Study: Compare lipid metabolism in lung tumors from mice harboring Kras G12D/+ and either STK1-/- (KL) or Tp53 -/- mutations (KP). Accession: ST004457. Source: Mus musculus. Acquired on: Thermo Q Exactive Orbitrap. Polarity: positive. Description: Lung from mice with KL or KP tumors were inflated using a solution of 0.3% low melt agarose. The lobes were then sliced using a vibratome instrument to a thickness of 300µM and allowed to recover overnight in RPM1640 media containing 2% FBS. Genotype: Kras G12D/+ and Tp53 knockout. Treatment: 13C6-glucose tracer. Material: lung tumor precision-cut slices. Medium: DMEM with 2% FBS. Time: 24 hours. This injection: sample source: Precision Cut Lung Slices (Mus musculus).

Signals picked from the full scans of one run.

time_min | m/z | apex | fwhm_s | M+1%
13.75 | 570.545 | 1.6e6 | 8 | -
13.75 | 919.688 | 9.9e5 | 9 | 57
13.75 | 979.851 | 8.1e5 | 37 | -
13.75 | 831.695 | 8.0e5 | 8 | 48
13.76 | 622.613 | 8.6e6 | 6 | 44
13.76 | 535.509 | 2.3e6 | 9 | -
13.76 | 691.527 | 1.5e6 | 6 | 50
13.76 | 639.475 | 8.2e5 | 4 | -
13.76 | 910.779 | 8.0e5 | 14 | -
13.77 | 668.561 | 5.1e6 | 6 | 47
13.77 | 916.679 | 4.0e6 | 8 | 57
13.77 | 608.598 | 3.3e6 | 5 | -
13.77 | 669.545 | 2.6e6 | 6 | 48
13.77 | 878.760 | 2.0e6 | 11 | 60
13.77 | 1000.814 | 1.5e6 | 17 | 48
13.77 | 956.855 | 8.5e5 | 20 | -
13.78 | 866.664 | 5.1e6 | 7 | 55
13.78 | 590.587 | 3.9e6 | 5 | 41
13.78 | 649.517 | 3.7e6 | 6 | 50
13.78 | 911.780 | 2.3e6 | 29 | -
13.78 | 651.535 | 2.3e6 | 6 | 56
13.79 | 660.558 | 1.3e6 | 6 | -
13.79 | 629.541 | 1.1e6 | 9 | -
13.80 | 609.601 | 1.6e6 | 5 | 29
13.80 | 609.524 | 1.4e6 | 7 | -
13.80 | 876.684 | 1.1e6 | 5 | 56
13.80 | 1052.789 | 8.4e5 | 5 | -
13.81 | 996.801 | 2.6e6 | 21 | 90
13.81 | 732.590 | 2.4e6 | 6 | 46
13.81 | 999.812 | 2.3e6 | 21 | -
13.81 | 844.734 | 2.2e6 | 6 | -
13.81 | 740.523 | 1.2e6 | 8 | 56
13.81 | 962.758 | 1.0e6 | 5 | -
13.81 | 804.648 | 9.9e5 | 9 | -
13.81 | 810.682 | 7.1e6 | 6 | 50
13.81 | 849.684 | 1.9e6 | 15 | -
13.81 | 688.621 | 1.8e6 | 5 | -
13.81 | 917.836 | 7.7e5 | 23 | -
13.82 | 850.671 | 2.2e6 | 7 | -
13.82 | 621.546 | 2.0e6 | 13 | -
13.83 | 915.795 | 1.0e6 | 15 | -
13.84 | 826.633 | 7.3e6 | 9 | -
13.84 | 594.546 | 5.9e6 | 6 | 41
13.84 | 1028.790 | 1.2e6 | 5 | 80
13.84 | 970.726 | 8.1e5 | 16 | -
13.85 | 850.768 | 2.5e6 | 16 | -
13.85 | 988.806 | 1.2e6 | 5 | 49
13.86 | 599.503 | 1.5e6 | 15 | -
13.86 | 622.549 | 9.8e5 | 12 | -
13.87 | 654.618 | 7.7e6 | 7 | 46
13.87 | 667.527 | 6.3e6 | 5 | 43
13.87 | 895.688 | 5.6e6 | 7 | 53
13.87 | 808.622 | 4.4e6 | 12 | 56
13.87 | 772.274 | 2.6e6 | 5 | 63
13.87 | 929.817 | 2.5e6 | 16 | -
13.87 | 954.751 | 2.2e6 | 13 | -
13.87 | 670.537 | 1.9e6 | 5 | 43
13.87 | 694.610 | 1.3e6 | 7 | 60
13.87 | 692.601 | 1.0e6 | 6 | -
13.87 | 829.642 | 9.2e5 | 6 | -
13.87 | 899.702 | 9.1e5 | 5 | -
13.88 | 648.555 | 5.0e6 | 5 | 37
13.88 | 882.741 | 2.5e6 | 11 | -
13.88 | 952.745 | 1.5e6 | 15 | 41
13.88 | 712.588 | 1.4e6 | 7 | 45
13.88 | 858.792 | 1.0e6 | 19 | -
13.88 | 936.838 | 9.5e5 | 19 | -
13.88 | 978.849 | 9.0e5 | 34 | -
13.88 | 898.698 | 7.7e5 | 6 | -
13.88 | 630.544 | 2.7e6 | 6 | 36
13.88 | 856.747 | 1.0e6 | 18 | -
13.88 | 903.785 | 8.4e5 | 12 | -
13.89 | 605.541 | 4.7e6 | 9 | -
13.89 | 625.517 | 4.0e6 | 6 | 45
13.89 | 674.635 | 1.7e6 | 7 | -
13.89 | 955.755 | 1.4e6 | 17 | -
13.89 | 851.772 | 8.4e5 | 13 | -
13.90 | 879.793 | 3.0e6 | 15 | -
13.90 | 585.524 | 2.9e6 | 6 | 40
13.90 | 774.637 | 1.5e6 | 8 | 57
13.90 | 985.890 | 9.3e5 | 18 | -
13.91 | 884.808 | 2.5e6 | 18 | -
13.91 | 882.804 | 1.6e6 | 8 | -
13.91 | 905.791 | 1.4e6 | 13 | 66
13.91 | 916.832 | 1.4e6 | 23 | -
13.91 | 568.529 | 1.3e6 | 7 | 55
13.91 | 900.647 | 9.1e5 | 3 | -
13.91 | 937.842 | 8.3e5 | 20 | -
13.91 | 729.637 | 8.3e5 | 15 | -
13.91 | 624.555 | 8.2e5 | 12 | -
13.92 | 758.606 | 6.1e6 | 7 | 57
13.92 | 670.577 | 5.2e6 | 6 | 43
13.92 | 896.711 | 3.8e6 | 12 | -
13.92 | 565.519 | 1.8e6 | 6 | 48
13.92 | 830.663 | 1.4e6 | 12 | 59
13.92 | 930.821 | 1.0e6 | 17 | -
13.92 | 831.713 | 8.4e5 | 9 | -
13.92 | 762.528 | 8.2e5 | 32 | -
13.93 | 871.690 | 7.8e6 | 8 | 50
13.93 | 885.812 | 3.4e6 | 17 | 76
13.93 | 883.806 | 2.7e6 | 15 | -
13.93 | 646.537 | 1.9e6 | 6 | 38
13.93 | 855.743 | 1.9e6 | 16 | -
13.93 | 653.551 | 1.5e6 | 8 | 54
13.93 | 578.512 | 1.5e6 | 12 | 42
13.93 | 938.851 | 1.2e6 | 14 | 78
13.93 | 889.826 | 1.1e6 | 15 | 52
13.93 | 600.556 | 1.1e6 | 6 | -
13.93 | 806.717 | 1.0e6 | 5 | 76
13.93 | 738.603 | 7.7e5 | 13 | -
13.93 | 929.757 | 7.6e5 | 19 | -
13.94 | 643.527 | 4.3e6 | 11 | 41
13.94 | 951.741 | 2.4e6 | 17 | -
13.94 | 914.792 | 2.1e6 | 7 | -
13.94 | 911.825 | 1.8e6 | 24 | -
13.94 | 917.802 | 1.5e6 | 15 | 66
13.94 | 932.864 | 1.2e6 | 22 | 61
13.94 | 576.507 | 1.2e6 | 18 | -
13.94 | 1004.865 | 7.8e5 | 18 | 85
13.95 | 893.700 | 3.3e6 | 12 | -
13.95 | 942.694 | 2.0e6 | 6 | 72
13.95 | 935.874 | 9.4e5 | 24 | -
13.95 | 932.767 | 8.0e5 | 18 | -
13.95 | 971.789 | 2.4e6 | 13 | -
13.95 | 800.654 | 2.3e6 | 8 | 50
13.95 | 810.639 | 1.1e6 | 6 | 57
13.95 | 602.513 | 9.0e5 | 12 | -
13.96 | 579.535 | 5.1e6 | 7 | 35
13.96 | 881.800 | 2.1e6 | 15 | -
13.96 | 880.796 | 1.6e6 | 15 | -
13.96 | 945.705 | 8.4e5 | 6 | -
13.97 | 561.524 | 4.1e6 | 7 | 41
13.97 | 652.641 | 2.7e6 | 5 | 43
13.97 | 652.551 | 1.5e6 | 6 | -
13.97 | 656.595 | 7.9e5 | 11 | -
13.98 | 670.611 | 3.3e6 | 6 | 54
13.98 | 777.656 | 1.7e6 | 8 | 36
13.99 | 728.634 | 1.3e6 | 10 | -
14.00 | 691.597 | 2.3e6 | 7 | -
14.00 | 853.716 | 1.4e6 | 6 | -
14.01 | 800.753 | 7.8e6 | 14 | -
14.01 | 688.587 | 5.2e6 | 6 | 46
14.01 | 776.653 | 3.2e6 | 8 | -
14.01 | 692.655 | 3.0e6 | 6 | 59
14.01 | 876.645 | 1.8e6 | 6 | -
14.01 | 819.815 | 1.2e6 | 13 | 64
14.02 | 840.700 | 8.8e6 | 6 | -
14.02 | 834.679 | 8.5e6 | 6 | 46
14.02 | 809.783 | 2.7e6 | 10 | 54
14.02 | 842.703 | 1.6e6 | 3 | -
14.02 | 816.758 | 1.5e6 | 2 | -
14.02 | 671.561 | 1.4e6 | 5 | 42
14.02 | 817.809 | 1.1e6 | 10 | -
14.02 | 823.829 | 8.7e5 | 9 | -
14.02 | 684.650 | 1.4e6 | 5 | 55
14.02 | 714.603 | 1.2e6 | 8 | 45
14.02 | 873.642 | 7.7e5 | 5 | -
14.02 | 615.580 | 7.7e5 | 7 | -
14.03 | 796.739 | 8.6e6 | 13 | 50
14.03 | 918.694 | 7.4e6 | 6 | 55
14.03 | 804.721 | 4.8e6 | 5 | 54
14.03 | 921.705 | 3.8e6 | 7 | 47
14.03 | 970.785 | 3.4e6 | 15 | -
14.03 | 834.790 | 3.3e6 | 28 | -
14.03 | 801.755 | 3.2e6 | 12 | 51
14.03 | 807.776 | 2.1e6 | 13 | 73
14.03 | 805.770 | 1.9e6 | 13 | 70
14.03 | 808.734 | 1.8e6 | 5 | 47
14.03 | 844.712 | 1.7e6 | 4 | 56
14.03 | 852.683 | 1.7e6 | 17 | 59
14.03 | 813.795 | 1.3e6 | 12 | 78
14.03 | 877.649 | 1.2e6 | 6 | -
14.03 | 854.719 | 7.6e5 | 12 | -
14.04 | 629.550 | 8.0e6 | 6 | 39
14.04 | 632.634 | 7.7e6 | 5 | 43
14.04 | 664.587 | 6.6e6 | 6 | 46
14.04 | 826.740 | 5.2e6 | 11 | -
14.04 | 650.646 | 4.1e6 | 4 | 66
14.04 | 642.618 | 3.5e6 | 6 | 47
14.04 | 836.773 | 3.1e6 | 12 | -
14.04 | 667.598 | 2.6e6 | 7 | -
14.04 | 838.784 | 1.7e6 | 5 | -
14.04 | 651.532 | 1.6e6 | 5 | 45
14.04 | 760.622 | 1.1e6 | 7 | -
14.04 | 636.647 | 1.1e6 | 5 | -
14.05 | 660.629 | 4.1e6 | 6 | 49
14.05 | 784.622 | 1.6e6 | 10 | 44
14.05 | 632.560 | 1.5e6 | 7 | 46
14.05 | 814.753 | 1.3e6 | 6 | -
14.05 | 636.558 | 9.9e5 | 5 | -
14.06 | 773.653 | 6.4e6 | 6 | 41
14.06 | 802.669 | 2.9e6 | 8 | 59
14.06 | 610.613 | 1.1e6 | 5 | 37
14.07 | 626.572 | 9.3e5 | 9 | 50
14.07 | 856.677 | 8.6e5 | 8 | -
14.08 | 658.650 | 9.7e5 | 8 | 54
14.08 | 860.694 | 7.9e5 | 6 | -
14.09 | 681.619 | 5.0e6 | 7 | 44
14.09 | 826.721 | 2.0e6 | 6 | -
14.09 | 591.535 | 1.1e6 | 7 | 55
14.09 | 676.660 | 1.0e6 | 4 | -
14.09 | 633.610 | 9.6e5 | 7 | -
14.09 | 852.647 | 8.5e5 | 12 | -
14.09 | 614.576 | 7.8e5 | 5 | -
14.09 | 838.712 | 7.7e6 | 6 | 49
14.09 | 897.705 | 2.7e6 | 7 | 57
14.10 | 900.713 | 9.4e5 | 8 | -
14.10 | 848.743 | 8.2e5 | 11 | -
14.11 | 894.694 | 3.3e6 | 10 | -
14.13 | 845.801 | 1.9e6 | 7 | 57
14.13 | 654.639 | 1.1e6 | 6 | 54
14.14 | 825.735 | 7.7e6 | 12 | -
14.14 | 835.766 | 6.2e6 | 8 | -
14.14 | 834.763 | 4.3e6 | 7 | -
14.14 | 839.781 | 2.3e6 | 5 | 66
14.14 | 895.697 | 2.2e6 | 10 | -
14.14 | 622.577 | 1.5e6 | 5 | 50
14.14 | 842.790 | 1.4e6 | 5 | -
14.14 | 799.669 | 1.3e6 | 7 | 64
14.14 | 838.631 | 1.1e6 | 7 | 46
14.14 | 678.567 | 7.7e5 | 9 | 62
14.15 | 832.759 | 6.4e6 | 12 | -
14.15 | 1657.412 | 3.2e6 | 6 | 69
14.15 | 853.655 | 2.7e6 | 7 | 47
14.15 | 843.792 | 1.8e6 | 7 | 72
14.15 | 849.813 | 8.8e5 | 6 | 47
14.15 | 1642.435 | 8.2e5 | 4 | -
14.17 | 716.634 | 7.9e6 | 18 | -
14.17 | 1656.409 | 3.3e6 | 6 | -
14.17 | 826.668 | 9.3e5 | 10 | -
14.18 | 876.660 | 1.2e6 | 14 | -
14.18 | 620.656 | 7.8e5 | 7 | -
14.19 | 636.628 | 1.1e6 | 6 | 56
14.20 | 717.637 | 4.1e6 | 18 | 35
14.20 | 608.616 | 3.0e6 | 5 | 30
14.20 | 1244.219 | 8.5e5 | 4 | 107
14.20 | 618.650 | 8.4e5 | 4 | -
14.21 | 644.595 | 4.0e6 | 6 | 55
14.21 | 626.626 | 3.0e6 | 5 | 34
14.21 | 847.735 | 1.3e6 | 17 | -
14.21 | 879.670 | 7.7e5 | 9 | -
14.22 | 863.697 | 6.1e6 | 9 | 47
14.22 | 586.592 | 1.4e6 | 6 | 54
14.22 | 880.676 | 1.2e6 | 6 | -
14.22 | 640.673 | 8.4e5 | 4 | -
14.22 | 665.591 | 2.5e6 | 7 | 28
14.22 | 647.561 | 1.5e6 | 5 | -
14.23 | 555.535 | 5.1e6 | 6 | -
14.23 | 822.677 | 9.6e5 | 11 | -
14.23 | 678.658 | 8.0e5 | 5 | -
14.24 | 907.260 | 4.2e6 | 5 | 68
14.24 | 1270.236 | 2.4e6 | 5 | 97
14.24 | 1292.217 | 1.8e6 | 5 | 98
14.24 | 829.686 | 1.0e6 | 9 | -
14.24 | 688.588 | 1.0e6 | 7 | -
14.24 | 876.683 | 7.8e5 | 8 | 42
14.25 | 818.664 | 3.4e6 | 9 | 52
14.25 | 636.656 | 1.6e6 | 5 | -
14.25 | 571.549 | 1.2e6 | 6 | -
14.25 | 834.636 | 8.6e5 | 6 | 70
14.26 | 821.674 | 1.5e6 | 9 | -
14.26 | 677.655 | 1.3e6 | 5 | -
14.26 | 1325.277 | 1.0e6 | 6 | 87
14.27 | 906.259 | 4.4e6 | 6 | -
14.27 | 1303.296 | 1.4e6 | 6 | 97
14.27 | 673.620 | 9.5e5 | 8 | -
14.27 | 823.680 | 8.7e5 | 8 | -
14.28 | 686.585 | 4.2e6 | 8 | 45
14.28 | 613.611 | 3.0e6 | 8 | 25
14.28 | 622.578 | 2.6e6 | 7 | 41
14.28 | 570.546 | 2.5e6 | 6 | -
14.28 | 828.683 | 1.5e6 | 17 | -
14.28 | 658.661 | 1.0e6 | 6 | 47
14.28 | 1579.377 | 9.5e5 | 14 | 72
14.28 | 600.608 | 8.5e5 | 12 | -
14.28 | 873.641 | 8.1e5 | 24 | -
14.28 | 1557.395 | 7.8e5 | 8 | 68
14.29 | 553.519 | 2.1e6 | 7 | 44
14.29 | 708.680 | 1.9e6 | 7 | -
14.29 | 810.638 | 8.7e5 | 9 | 52
14.29 | 662.676 | 8.2e5 | 8 | 56
14.29 | 642.659 | 8.0e5 | 5 | 53
14.30 | 672.617 | 3.8e6 | 9 | -
14.30 | 1578.374 | 1.0e6 | 14 | -
14.30 | 1556.391 | 9.5e5 | 7 | -
14.31 | 612.608 | 5.3e6 | 7 | -
14.31 | 707.677 | 3.9e6 | 14 | -
14.31 | 660.669 | 9.5e5 | 8 | 48
14.31 | 1575.363 | 8.3e5 | 13 | -
14.31 | 1532.398 | 7.8e5 | 15 | 92
14.32 | 802.632 | 8.5e6 | 8 | 43
14.32 | 654.665 | 1.9e6 | 10 | -
14.34 | 828.760 | 1.3e6 | 5 | 39
14.35 | 928.832 | 8.1e6 | 22 | -
14.35 | 814.713 | 6.8e6 | 6 | -
14.35 | 847.689 | 4.9e6 | 12 | 58
14.35 | 824.746 | 4.8e6 | 6 | 37
14.35 | 909.810 | 3.5e6 | 23 | -
14.35 | 652.659 | 3.0e6 | 5 | 43
14.35 | 928.745 | 2.5e6 | 16 | -
14.35 | 883.773 | 1.5e6 | 13 | -
14.35 | 600.555 | 1.1e6 | 6 | -
14.35 | 597.545 | 9.4e5 | 6 | 37
14.36 | 903.763 | 2.1e6 | 13 | 36
14.36 | 619.527 | 1.9e6 | 6 | 37
14.36 | 946.726 | 1.6e6 | 16 | 50
14.36 | 832.774 | 1.3e6 | 6 | -
14.36 | 858.739 | 2.2e6 | 5 | 54
14.36 | 836.695 | 1.1e6 | 7 | -
14.37 | 930.751 | 4.5e6 | 10 | 66
14.37 | 927.742 | 3.6e6 | 17 | -
14.37 | 622.537 | 2.1e6 | 6 | 38
14.37 | 672.577 | 1.5e6 | 12 | -
14.37 | 864.760 | 1.2e6 | 6 | 45
14.38 | 908.807 | 5.4e6 | 23 | -
14.38 | 902.761 | 3.5e6 | 13 | -
14.38 | 852.684 | 1.9e6 | 9 | 61
14.38 | 866.662 | 9.8e5 | 16 | 58
14.39 | 668.625 | 4.3e6 | 15 | 19
14.39 | 887.780 | 4.3e6 | 23 | -
14.39 | 704.582 | 2.0e6 | 7 | 61
14.39 | 943.715 | 1.4e6 | 18 | -
14.39 | 983.883 | 1.1e6 | 31 | -
14.39 | 540.535 | 8.9e5 | 7 | -
14.39 | 929.749 | 8.8e5 | 12 | -
14.40 | 577.517 | 4.0e6 | 7 | -
14.40 | 1028.864 | 1.1e6 | 20 | -
14.40 | 1225.139 | 1.0e6 | 6 | -
14.40 | 850.631 | 8.0e5 | 10 | -
14.41 | 753.428 | 3.4e6 | 6 | 37
14.42 | 846.750 | 3.8e6 | 6 | 50
14.42 | 636.639 | 2.3e6 | 6 | 38
14.43 | 652.642 | 6.6e6 | 7 | 39
14.43 | 634.632 | 5.3e6 | 7 | 42
14.43 | 888.784 | 2.5e6 | 22 | 37
14.43 | 849.696 | 1.8e6 | 13 | 61
14.43 | 1029.868 | 8.5e5 | 26 | -
14.43 | 664.682 | 8.1e5 | 12 | -
14.43 | 666.689 | 8.0e5 | 7 | -
14.43 | 867.732 | 3.1e6 | 7 | 68
14.43 | 578.521 | 1.4e6 | 6 | -
14.43 | 878.701 | 1.4e6 | 8 | -
14.43 | 656.655 | 1.2e6 | 5 | -
14.43 | 959.788 | 1.1e6 | 15 | 43
14.43 | 861.742 | 8.3e5 | 7 | 76
14.43 | 1226.143 | 8.3e5 | 5 | 56
14.43 | 960.837 | 7.9e5 | 17 | -
14.44 | 884.770 | 5.3e6 | 29 | 61
14.44 | 876.646 | 4.3e6 | 6 | 53
14.44 | 833.737 | 1.8e6 | 6 | -
14.44 | 631.567 | 1.7e6 | 7 | -
14.44 | 1345.252 | 9.6e5 | 7 | -
14.45 | 596.561 | 4.3e6 | 6 | 41
14.45 | 808.703 | 1.1e6 | 7 | 58
14.46 | 826.713 | 3.5e6 | 6 | 58
14.46 | 958.787 | 1.6e6 | 15 | -
14.46 | 982.880 | 1.6e6 | 30 | -
14.46 | 919.849 | 1.4e6 | 16 | -
14.46 | 854.717 | 8.8e5 | 7 | -
14.46 | 770.681 | 7.8e5 | 20 | 62
14.47 | 832.734 | 3.2e6 | 7 | -
14.47 | 601.518 | 1.1e6 | 7 | -
14.47 | 834.738 | 8.7e5 | 6 | -
14.47 | 1322.268 | 8.3e5 | 6 | 100
14.48 | 961.796 | 1.4e6 | 15 | -
14.48 | 1344.249 | 8.6e5 | 7 | -
14.50 | 768.554 | 1.2e6 | 31 | 55
14.50 | 854.698 | 7.7e5 | 10 | 55
14.51 | 670.577 | 7.0e6 | 6 | 47
14.51 | 628.642 | 2.7e6 | 7 | 37
14.51 | 653.550 | 1.8e6 | 7 | 47
14.51 | 828.752 | 1.1e6 | 7 | -
14.51 | 606.618 | 8.9e5 | 5 | 55
14.51 | 638.623 | 7.7e5 | 4 | -
14.52 | 696.626 | 6.7e6 | 7 | 50
14.52 | 833.769 | 1.7e6 | 7 | 48
14.52 | 962.799 | 8.3e5 | 16 | -
14.52 | 636.669 | 8.0e5 | 5 | -
14.53 | 643.598 | 8.8e6 | 7 | 40
14.53 | 839.698 | 4.8e6 | 7 | 60
14.53 | 918.695 | 4.5e6 | 9 | 59
14.53 | 825.743 | 2.4e6 | 7 | 54
14.53 | 646.612 | 1.8e6 | 8 | -
14.53 | 837.783 | 8.9e5 | 6 | 69
14.53 | 638.676 | 7.6e5 | 5 | 53
14.54 | 608.560 | 8.6e6 | 7 | -
14.54 | 829.756 | 2.1e6 | 7 | 50
14.54 | 623.561 | 1.5e6 | 6 | 53
14.55 | 975.812 | 8.6e6 | 24 | 60
14.55 | 973.805 | 7.7e6 | 23 | 38
14.55 | 645.543 | 2.7e6 | 7 | 49
14.55 | 996.802 | 2.4e6 | 19 | 77
14.55 | 648.553 | 1.0e6 | 6 | -
14.55 | 978.821 | 7.7e5 | 19 | -
14.55 | 892.677 | 7.6e5 | 21 | 67
14.56 | 690.603 | 6.0e6 | 6 | 49
14.56 | 693.613 | 2.3e6 | 6 | 47
14.56 | 1001.816 | 8.9e5 | 13 | -
14.57 | 609.564 | 3.0e6 | 7 | 31
14.57 | 999.812 | 2.4e6 | 18 | -
